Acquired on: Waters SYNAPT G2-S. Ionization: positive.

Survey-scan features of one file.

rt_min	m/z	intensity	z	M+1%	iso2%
3.66	836.5368	5.0e2	-	-	-
3.66	430.2424	4.9e2	-	-	-
3.66	145.1016	4.8e2	-	-	-
3.66	194.1171	4.7e2	-	-	-
3.66	131.0853	3.7e2	-	-	-
3.74	153.1386	1.0e3	-	-	-
3.74	468.3050	8.1e2	-	-	-
3.74	837.2301	7.5e2	-	-	-
3.74	623.4996	7.0e2	-	-	-
3.74	199.1805	6.9e2	-	-	-
3.74	357.0119	6.5e2	-	-	-
3.74	763.2231	4.7e2	-	-	-
3.74	717.3700	4.5e2	-	-	-
3.80	220.1327	1.1e3	-	-	-
3.80	186.1118	9.2e2	-	-	-
3.80	459.4733	7.9e2	-	-	-
3.80	288.2157	5.7e2	-	-	-
3.80	564.2471	4.9e2	-	-	-
3.80	182.1898	4.1e2	-	-	-
3.80	271.1519	3.5e2	-	-	-
3.80	504.1036	3.1e2	-	-	-
3.88	601.5141	1.1e3	-	-	-
3.88	476.2720	9.4e2	-	-	-
3.88	808.5107	6.2e2	-	-	-
3.88	503.1052	5.1e2	-	-	-
3.88	673.3337	4.1e2	-	-	-
3.88	848.7707	3.0e2	-	-	-
3.94	575.5005	1.1e3	-	-	-
3.94	371.0635	7.9e2	-	-	-
3.94	358.9612	7.2e2	-	-	-
3.94	606.2942	6.8e2	-	-	-
3.94	540.2781	4.9e2	-	-	-
3.94	452.2755	4.4e2	-	-	-
3.94	193.1451	2.9e2	-	-	-
4.00	820.3045	8.5e2	-	-	-
4.00	327.0671	8.4e2	-	-	-
4.00	340.9889	7.5e2	-	-	-
4.00	285.3341	6.9e2	-	-	-
4.00	417.0337	6.0e2	-	-	-
4.00	465.2650	5.5e2	-	-	-
4.00	140.1067	4.3e2	-	-	-
4.00	207.1853	3.6e2	-	-	-
4.08	560.2605	1.1e3	1	37	-
4.08	551.6340	7.4e2	-	-	-
4.08	324.3256	5.6e2	-	-	-
4.08	112.0512	5.4e2	-	-	-
4.08	760.5854	5.4e2	-	-	-
4.08	484.2462	4.5e2	-	-	-
4.08	710.1229	4.3e2	-	-	-
4.08	489.3184	3.6e2	-	-	-
4.14	486.5022	9.5e2	-	-	-
4.14	166.0731	8.0e2	-	-	-
4.14	346.3097	8.0e2	-	-	-
4.14	199.1479	7.0e2	-	-	-
4.14	237.1638	5.9e2	-	-	-
4.14	111.0921	5.8e2	-	-	-
4.14	351.0986	5.1e2	-	-	-
4.14	163.0757	4.4e2	-	-	-
4.14	499.3436	3.8e2	-	-	-
4.14	225.1962	3.4e2	-	-	-
4.14	173.0796	3.3e2	-	-	-
4.14	652.1646	2.6e2	-	-	-
4.22	520.2710	9.6e2	-	-	-
4.22	536.2417	8.5e2	-	-	-
4.22	558.2954	8.3e2	-	-	-
4.22	413.2650	8.1e2	-	-	-
4.22	308.1875	6.7e2	-	-	-
4.22	211.1473	6.5e2	-	-	-
4.22	197.1316	6.3e2	-	-	-
4.22	724.0987	5.8e2	-	-	-
4.22	368.4236	5.6e2	-	-	-
4.22	253.1922	5.0e2	-	-	-
4.22	179.0868	4.8e2	-	-	-
4.22	218.1095	4.5e2	-	-	-
4.22	222.1704	4.2e2	-	-	-
4.22	241.1952	3.3e2	-	-	-
4.28	116.1073	8.9e2	-	-	-
4.28	141.0698	5.1e2	-	-	-
4.28	666.1398	5.1e2	-	-	-
4.28	728.2290	4.8e2	-	-	-
4.28	103.9566	4.3e2	-	-	-
4.28	709.1215	4.0e2	-	-	-
4.28	142.0348	4.0e2	-	-	-
4.28	211.1445	3.7e2	-	-	-
4.28	363.2863	3.2e2	-	-	-
4.28	177.1267	2.4e2	-	-	-
4.36	165.0701	6.2e2	-	-	-
4.36	210.1838	5.5e2	-	-	-
4.36	343.9911	4.6e2	-	-	-
4.42	137.3209	7.6e2	-	-	-
4.42	306.3049	6.5e2	-	-	-
4.42	650.1662	6.2e2	-	-	-
4.42	621.3000	5.6e2	-	-	-
4.42	341.3511	3.7e2	-	-	-
4.42	122.0247	3.7e2	-	-	-
4.42	764.2127	3.0e2	-	-	-
4.47	135.0666	9.5e2	-	-	-
4.47	137.3342	7.1e2	-	-	-
4.47	603.2941	6.9e2	-	-	-
4.47	137.2677	6.6e2	-	-	-
